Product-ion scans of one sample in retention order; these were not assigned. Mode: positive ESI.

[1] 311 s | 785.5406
373.3306 (0.04), 372.3282 (0.29), 371.3255 (0.97), 269.2652 (0.15), 268.2623 (1.00), 211.2026 (0.02)

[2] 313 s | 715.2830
713.3063 (0.08), 353.1016 (0.09), 327.1583 (0.20), 247.0617 (0.26), 178.0555 (0.16), 177.0528 (1.00), 149.0603 (0.16), 145.0269 (0.52), 137.0593 (0.08), 117.0327 (0.11)

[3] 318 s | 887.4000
887.3874 (1.00), 885.5109 (0.08), 671.2925 (0.08), 411.1831 (0.07), 365.2192 (0.09), 293.1346 (0.09), 251.1770 (0.08), 177.1245 (0.07), 145.0258 (0.10), 111.0629 (0.07)

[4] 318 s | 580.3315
580.3337 (0.09), 507.2525 (0.07), 419.2368 (0.08), 338.1083 (0.33), 337.2345 (0.08), 337.1038 (1.00), 336.2200 (0.17), 335.2183 (0.44), 261.1458 (0.10), 244.2462 (0.07)

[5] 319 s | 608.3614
575.3394 (0.11), 553.3360 (0.09), 545.2006 (0.09), 471.1689 (0.11), 412.2439 (0.08), 401.2616 (0.09), 366.1398 (0.35), 365.1365 (1.00), 351.2105 (0.09), 227.1273 (0.15)

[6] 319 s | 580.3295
578.3366 (0.12), 545.3120 (0.10), 340.2868 (0.09), 338.1071 (0.18), 337.1043 (1.00), 335.2149 (0.18), 266.2156 (0.12), 198.9780 (0.08), 151.0756 (0.08), 105.0678 (0.09)

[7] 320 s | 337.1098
335.2156 (1.00), 313.2026 (0.12), 301.2573 (0.12), 264.1292 (0.14), 239.1585 (0.13), 233.1793 (0.11), 222.0994 (0.15), 189.0756 (0.12), 181.1252 (0.10), 105.0331 (0.16)

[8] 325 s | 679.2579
677.3858 (0.06), 367.1378 (0.09), 366.1354 (0.36), 365.1886 (0.07), 365.1336 (1.00), 338.1082 (0.15), 337.1028 (0.60), 295.1940 (0.07), 149.0622 (0.06), 131.0956 (0.06)

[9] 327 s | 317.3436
280.2303 (0.04), 253.2535 (0.05), 211.1303 (0.06), 190.1624 (0.04), 182.1633 (0.05), 150.0616 (0.24), 149.0587 (1.00), 141.1612 (0.05), 106.0851 (0.05), 105.0329 (0.29)

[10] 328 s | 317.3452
299.2577 (0.03), 263.2362 (0.05), 245.2265 (0.06), 164.1491 (0.03), 155.1039 (0.04), 150.0627 (0.23), 149.0588 (1.00), 123.1188 (0.04), 106.0379 (0.06), 105.0318 (0.19)

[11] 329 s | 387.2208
371.1776 (0.09), 360.1353 (0.14), 359.1381 (0.11), 341.1284 (0.24), 323.1163 (0.17), 237.1491 (0.23), 192.1094 (0.13), 191.1061 (1.00), 173.0924 (0.16), 147.0824 (0.09)

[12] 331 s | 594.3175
522.3591 (0.09), 403.2433 (0.10), 338.1071 (0.10), 337.1030 (1.00), 335.2189 (0.10), 313.2730 (0.09), 312.1283 (0.14), 311.1267 (0.61), 263.1608 (0.09), 210.1089 (0.08)

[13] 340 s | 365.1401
363.2513 (0.61), 363.2107 (0.46), 363.1541 (1.00), 330.2833 (0.39), 323.1541 (0.34), 310.1492 (0.39), 277.1558 (0.36), 240.0942 (0.38), 160.9858 (0.34), 150.9315 (0.34)

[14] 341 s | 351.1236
351.1187 (1.00), 349.1525 (0.06), 347.2056 (0.06), 335.2118 (0.08), 333.2926 (0.07), 217.1380 (0.06), 211.8995 (0.06), 209.0757 (0.11), 149.0561 (0.06), 133.0859 (0.07)

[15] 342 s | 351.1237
351.1189 (1.00), 349.1903 (0.07), 317.2691 (0.07), 276.1735 (0.05), 257.0845 (0.06), 223.0367 (0.05), 193.1515 (0.05), 147.1186 (0.06), 127.1513 (0.06), 123.1193 (0.05)

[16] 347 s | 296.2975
296.2935 (1.00), 279.2407 (0.10), 277.2120 (0.18), 275.2585 (0.11), 258.2478 (0.10), 257.2439 (0.41), 223.0724 (0.09), 195.1405 (0.13), 149.1305 (0.10), 125.0936 (0.13)

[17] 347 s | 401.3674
399.3528 (0.10), 365.0482 (0.02), 360.2059 (0.04), 313.1429 (0.02), 298.2974 (0.06), 297.2956 (0.26), 296.2934 (1.00), 211.0783 (0.02)

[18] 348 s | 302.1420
279.9164 (0.04), 272.1476 (0.05), 245.1131 (0.05), 240.2304 (0.04), 209.1102 (0.06), 172.9895 (0.05), 164.0784 (0.17), 163.0746 (1.00), 113.0589 (0.05), 105.0325 (0.22)

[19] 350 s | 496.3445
496.3403 (1.00), 493.2821 (0.08), 487.8705 (0.10), 462.2952 (0.06), 228.1459 (0.07), 184.0728 (0.34), 145.1000 (0.06), 133.0973 (0.07), 124.9978 (0.09), 104.1051 (0.06)

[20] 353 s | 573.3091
555.2951 (0.20), 538.2872 (0.09), 537.2855 (0.22), 399.2326 (0.10), 394.2435 (0.13), 393.2335 (0.11), 365.1331 (0.08), 335.0726 (0.16), 314.2757 (0.32), 313.2724 (1.00)

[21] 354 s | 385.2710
354.2688 (0.85), 353.2643 (0.81), 325.2262 (0.85), 259.1832 (0.78), 256.1164 (1.00), 240.2266 (0.81), 223.2060 (0.74), 201.1490 (0.70), 138.0861 (0.85), 123.0796 (0.70)

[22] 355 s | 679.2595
677.3788 (0.06), 677.3301 (0.06), 366.1362 (0.28), 365.1327 (0.57), 341.2449 (0.08), 338.1049 (0.38), 337.1715 (0.10), 337.1036 (1.00), 163.0647 (0.04), 148.1259 (0.05)

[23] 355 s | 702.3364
365.1352 (1.00), 360.1777 (0.02), 344.1541 (0.07), 343.1537 (0.18), 164.0770 (0.05), 163.0743 (0.30), 105.0330 (0.12)

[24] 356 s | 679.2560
367.1346 (0.08), 366.1349 (0.14), 365.1340 (0.57), 339.1015 (0.07), 338.1494 (0.06), 338.1076 (0.27), 337.1027 (1.00), 150.0997 (0.06), 113.0559 (0.06), 105.0311 (0.06)

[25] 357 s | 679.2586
677.3904 (0.04), 367.1425 (0.10), 366.1358 (0.17), 365.1316 (0.81), 338.1057 (0.30), 337.1751 (0.06), 337.1026 (1.00), 335.1260 (0.04), 199.1268 (0.05), 127.0751 (0.04)

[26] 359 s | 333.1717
276.2000 (0.05), 254.2111 (0.05), 253.2145 (0.30), 227.2190 (0.05), 227.0576 (0.05), 197.0979 (0.05), 150.0605 (0.14), 149.0582 (1.00), 105.0312 (0.12), 98.0681 (0.07)

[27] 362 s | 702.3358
365.1355 (1.00), 360.1778 (0.02), 344.1572 (0.05), 343.1529 (0.14), 164.0781 (0.06), 163.0741 (0.40), 105.0334 (0.12)

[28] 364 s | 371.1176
371.1140 (1.00), 368.1422 (0.10), 357.0812 (0.09), 349.4025 (0.09), 313.0600 (0.11), 253.0078 (0.10), 209.0270 (0.09), 164.0766 (0.15), 163.0751 (0.76), 105.0321 (0.97)

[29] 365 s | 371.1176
371.1137 (0.88), 369.1082 (0.10), 368.1415 (0.14), 310.1006 (0.13), 309.0950 (0.22), 237.0041 (0.09), 191.0095 (0.12), 164.0763 (0.18), 163.0741 (0.65), 105.0324 (1.00)

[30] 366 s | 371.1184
369.1206 (0.11), 353.2651 (0.07), 310.0896 (0.07), 309.0926 (0.24), 283.0351 (0.06), 253.0082 (0.08), 222.0195 (0.06), 164.0770 (0.08), 163.0745 (1.00), 105.0335 (0.72)

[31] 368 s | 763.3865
759.1989 (0.11), 437.0862 (0.15), 435.0979 (0.13), 422.2403 (0.18), 421.2325 (1.00), 419.1836 (0.13), 366.1408 (0.14), 365.1371 (0.11), 301.8442 (0.09), 221.0510 (0.10)

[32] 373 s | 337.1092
335.1810 (0.09), 335.1226 (1.00), 321.2050 (0.15), 295.1599 (0.12), 230.8777 (0.13), 225.0812 (0.12), 209.1532 (0.11), 146.0931 (0.14), 107.0703 (0.11), 105.0372 (0.12)

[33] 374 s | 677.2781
675.3847 (0.06), 487.3026 (0.05), 397.3008 (0.05), 367.1369 (0.07), 366.1371 (0.21), 365.1343 (1.00), 337.1010 (0.18), 335.1244 (0.09), 168.1057 (0.05), 109.0627 (0.08)

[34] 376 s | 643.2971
640.3824 (0.09), 459.2811 (0.15), 392.2523 (0.09), 367.1394 (0.13), 366.1352 (0.31), 365.1362 (1.00), 361.2140 (0.10), 325.8646 (0.09), 199.1197 (0.09), 162.1000 (0.09)

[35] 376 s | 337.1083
320.2756 (0.49), 319.2411 (0.49), 293.1617 (0.44), 291.1288 (0.56), 257.1387 (0.44), 203.1615 (0.51), 184.9836 (0.53), 169.1151 (0.58), 151.0967 (1.00), 113.0982 (0.46)

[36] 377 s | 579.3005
541.3773 (0.04), 537.2543 (0.04), 523.2455 (0.04), 311.1862 (0.04), 302.1458 (0.18), 301.1399 (1.00), 265.1124 (0.04), 160.0889 (0.04), 145.1024 (0.04), 125.0971 (0.06)

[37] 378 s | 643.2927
641.4443 (0.10), 367.1024 (0.11), 366.1378 (0.29), 365.1344 (1.00), 318.1738 (0.12), 317.1761 (0.50), 312.2137 (0.10), 227.1987 (0.25), 215.1650 (0.12), 173.0392 (0.08)

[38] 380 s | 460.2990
419.1109 (0.09), 396.1686 (0.10), 389.3012 (0.09), 365.3164 (0.13), 364.3194 (0.32), 363.3088 (1.00), 307.2605 (0.10), 195.1130 (0.10), 177.1196 (0.09), 97.0627 (0.09)

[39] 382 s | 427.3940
427.3883 (0.16), 374.3027 (0.03), 325.3268 (0.16), 324.3247 (1.00), 305.1765 (0.03), 228.9354 (0.04), 139.0246 (0.03), 133.0103 (0.03), 103.0197 (0.03), 95.0832 (0.05)

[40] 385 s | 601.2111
601.2022 (1.00), 585.4170 (0.06), 583.8691 (0.08), 336.1881 (0.06), 319.2178 (0.10), 283.2627 (0.09), 229.1140 (0.06), 177.1086 (0.07), 149.0555 (0.06), 94.0658 (0.06)

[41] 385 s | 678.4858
661.4528 (0.22), 380.1426 (0.15), 379.1455 (0.20), 366.1319 (0.17), 365.1316 (1.00), 337.1053 (0.26), 299.1940 (0.16), 215.7924 (0.16), 165.1289 (0.15), 107.0847 (0.15)

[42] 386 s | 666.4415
666.4333 (1.00), 663.9267 (0.05), 365.1315 (0.05), 351.2108 (0.07), 305.1070 (0.04), 185.0789 (0.06), 184.0717 (0.62), 165.0881 (0.04), 127.0796 (0.04), 124.9999 (0.11)

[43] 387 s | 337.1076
317.2766 (0.55), 293.9626 (0.67), 213.0154 (0.47), 178.0864 (0.60), 151.0964 (0.60), 151.0709 (0.47), 142.9377 (1.00), 129.0619 (0.50), 115.0732 (0.52)

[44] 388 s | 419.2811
419.2760 (1.00), 399.6985 (0.04), 351.2036 (0.04), 300.1304 (0.03), 177.1141 (0.04), 171.0938 (0.04), 163.0729 (0.23), 163.0433 (0.04), 123.1150 (0.04), 105.0323 (0.12)

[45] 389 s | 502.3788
486.3492 (0.20), 485.3444 (0.64), 408.3418 (0.18), 407.3341 (1.00), 360.2084 (0.14), 359.2035 (0.30), 247.2070 (0.14), 239.1403 (0.11), 133.0848 (0.13), 121.0646 (0.14)

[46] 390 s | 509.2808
507.3252 (0.50), 431.3236 (0.11), 430.3222 (0.19), 429.3164 (1.00), 382.2023 (0.10), 254.1446 (0.11), 245.1451 (0.11), 240.1375 (0.10), 221.1345 (0.10), 177.1109 (0.16)

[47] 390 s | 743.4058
505.1799 (0.05), 485.3754 (0.12), 484.3702 (0.33), 483.3652 (1.00), 322.2037 (0.05), 281.1686 (0.04), 183.2061 (0.05), 155.0109 (0.06), 109.0267 (0.06), 107.0909 (0.04)

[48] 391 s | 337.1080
337.1030 (1.00), 335.2238 (0.07), 335.1881 (0.06), 321.1375 (0.06), 196.0248 (0.07), 183.1738 (0.06), 169.1178 (0.06), 151.0921 (0.10)

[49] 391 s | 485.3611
485.3559 (1.00), 483.8418 (0.19), 483.3655 (0.19), 482.4095 (0.26), 479.3166 (0.50), 477.8404 (0.19), 477.3444 (0.33), 476.8422 (0.81), 465.3800 (0.22), 395.2243 (0.24)

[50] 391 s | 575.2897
575.2834 (1.00), 573.3946 (0.14), 573.3293 (0.10), 455.3324 (0.11), 365.1389 (0.08), 291.2283 (0.10), 225.1500 (0.08), 195.0565 (0.12), 163.0768 (0.16), 149.0599 (0.17)

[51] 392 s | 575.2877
575.2832 (1.00), 573.3873 (0.11), 573.3528 (0.06), 280.1129 (0.05), 241.1429 (0.07), 221.1172 (0.12), 163.0743 (0.31), 149.0581 (0.14), 142.9365 (0.06), 105.0319 (0.13)

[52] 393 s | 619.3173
619.3098 (1.00), 617.4074 (0.07), 616.4905 (0.11), 499.3607 (0.14), 365.1320 (0.10), 275.1950 (0.07), 265.0984 (0.07), 239.0868 (0.07), 142.9360 (0.07), 133.0894 (0.08)

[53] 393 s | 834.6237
834.6150 (1.00), 817.5941 (0.18), 365.1433 (0.09), 324.6601 (0.09), 240.0758 (0.09), 231.9606 (0.10), 231.0592 (0.11), 215.1213 (0.09), 175.0930 (0.09), 106.0360 (0.09)

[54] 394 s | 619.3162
619.3077 (1.00), 617.4951 (0.03), 616.4855 (0.05), 539.3556 (0.03), 500.3662 (0.04), 499.3583 (0.08), 319.2240 (0.03), 287.1456 (0.03), 243.1143 (0.03), 142.9423 (0.04)

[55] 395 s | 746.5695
746.5632 (1.00), 730.5306 (0.06), 729.5327 (0.12), 592.8196 (0.05), 483.3719 (0.06), 439.2293 (0.05), 354.2989 (0.05), 181.0516 (0.05), 134.0855 (0.05), 117.0880 (0.07)

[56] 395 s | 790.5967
790.5873 (1.00), 787.4824 (0.12), 773.5657 (0.13), 465.2884 (0.06), 457.2481 (0.06), 431.6538 (0.07), 295.1738 (0.06), 284.1736 (0.06), 283.2493 (0.06), 133.0857 (0.07)

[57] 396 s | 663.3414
663.3352 (1.00), 660.5139 (0.09), 659.5037 (0.04), 563.4007 (0.04), 544.3822 (0.09), 543.3866 (0.13), 499.3579 (0.05), 265.1040 (0.04), 239.0829 (0.05), 142.9348 (0.05)

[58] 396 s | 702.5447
702.5366 (1.00), 686.5164 (0.13), 685.5057 (0.15), 606.4363 (0.10), 605.4219 (0.13), 561.3296 (0.06), 365.1368 (0.11), 221.1344 (0.07), 177.1147 (0.07), 117.0888 (0.07)

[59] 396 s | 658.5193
643.4842 (0.21), 641.4803 (0.93), 577.3664 (0.20), 563.4030 (0.31), 562.4008 (0.58), 561.3944 (1.00), 543.3819 (0.46), 425.2981 (0.19), 177.1111 (0.26), 133.0835 (0.28)

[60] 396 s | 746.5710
746.5634 (1.00), 744.8607 (0.12), 730.5363 (0.10), 729.5344 (0.11), 650.4487 (0.10), 649.4392 (0.11), 483.3628 (0.12), 422.4672 (0.09), 184.0844 (0.10), 111.0755 (0.10)

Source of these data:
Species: Homo sapiens
MS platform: maXis
Material: skin swab
Study: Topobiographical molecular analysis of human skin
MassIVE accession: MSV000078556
